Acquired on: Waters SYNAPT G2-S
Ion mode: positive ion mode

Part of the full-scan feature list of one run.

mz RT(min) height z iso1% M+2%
278.099 11.64 3.0e2 - - -
112.049 11.64 2.9e2 - - -
528.191 11.64 2.8e2 - - -
168.066 11.64 2.8e2 - - -
309.161 11.64 2.6e2 - - -
454.157 11.64 2.5e2 - - -
345.149 11.64 2.2e2 - - -
660.223 11.66 2.9e2 - - -
332.108 11.66 2.7e2 - - -
268.258 11.66 2.7e2 - - -
363.154 11.66 2.6e2 - - -
429.233 11.66 2.4e2 - - -
299.145 11.67 4.2e2 - - -
326.376 11.67 4.1e2 - - -
408.173 11.67 4.0e2 - - -
752.627 11.67 2.3e2 - - -
792.660 11.69 4.4e2 - - -
377.090 11.69 3.9e2 - - -
354.279 11.69 3.2e2 - - -
152.069 11.69 2.8e2 - - -
360.083 11.71 3.7e2 - - -
104.069 11.71 3.4e2 - - -
185.079 11.71 2.8e2 - - -
311.131 11.71 2.2e2 - - -
423.192 11.73 6.0e2 - - -
330.093 11.73 4.4e2 - - -
387.121 11.73 4.2e2 - - -
537.157 11.73 3.0e2 - - -
346.306 11.73 3.0e2 - - -
303.063 11.73 3.0e2 - - -
413.261 11.73 2.9e2 - - -
182.985 11.73 2.3e2 - - -
190.141 11.73 2.3e2 - - -
836.236 11.73 2.2e2 - - -
302.100 11.74 4.9e2 - - -
831.286 11.74 4.1e2 1 54 -
810.373 11.74 3.9e2 1 69 -
457.154 11.74 3.3e2 - - -
312.150 11.74 3.2e2 - - -
765.361 11.74 3.1e2 - - -
746.260 11.74 2.8e2 - - -
352.209 11.76 3.7e2 - - -
516.531 11.76 2.5e2 - - -
414.162 11.78 2.7e2 - - -
517.164 11.78 2.7e2 - - -
449.195 11.78 2.5e2 - - -
470.130 11.78 2.3e2 - - -
348.321 11.79 5.6e2 - - -
228.089 11.79 4.8e2 - - -
234.905 11.79 4.7e2 - - -
472.179 11.79 3.7e2 - - -
324.177 11.79 3.4e2 - - -
127.073 11.79 3.3e2 - - -
403.116 11.79 3.1e2 - - -
299.143 11.79 2.7e2 - - -
639.295 11.79 2.3e2 - - -
295.127 11.81 4.9e2 - - -
313.134 11.81 4.6e2 - - -
346.066 11.81 4.2e2 - - -
283.125 11.81 3.9e2 - - -
730.282 11.81 3.7e2 - - -
377.093 11.81 3.0e2 - - -
259.114 11.81 2.5e2 - - -
723.651 11.81 2.3e2 - - -
338.158 11.81 2.2e2 - - -
831.292 11.83 5.7e2 - - -
190.105 11.83 4.0e2 - - -
403.144 11.83 2.9e2 - - -
404.090 11.83 2.5e2 - - -
328.352 11.83 2.5e2 - - -
194.076 11.86 4.3e2 - - -
612.173 11.87 5.1e2 1 49 -
536.156 11.87 4.4e2 - - -
613.170 11.87 2.3e2 - - -
341.013 11.89 3.5e2 - - -
574.188 11.91 3.2e2 - - -
415.146 11.93 2.3e2 - - -
810.357 11.94 4.4e2 - - -
237.150 11.94 4.1e2 - - -
304.058 11.96 5.1e2 - - -
144.100 11.96 2.2e2 - - -
752.627 11.98 3.1e2 - - -
836.233 11.98 2.7e2 - - -
212.232 11.98 2.5e2 - - -
745.255 11.99 6.0e2 1 34 -
612.178 11.99 5.7e2 - - -
227.108 11.99 2.4e2 - - -
173.078 12.01 2.9e2 - - -
526.418 12.01 2.6e2 - - -
725.334 12.03 2.4e2 - - -
171.148 12.05 4.5e2 - - -
252.106 12.05 3.0e2 - - -
326.374 12.06 4.5e2 - - -
417.104 12.06 2.7e2 - - -
217.102 12.08 2.8e2 - - -
763.208 12.08 2.6e2 - - -
159.007 12.08 2.6e2 - - -
449.196 12.08 2.5e2 - - -
180.101 12.10 3.1e2 - - -
552.257 12.10 2.6e2 - - -
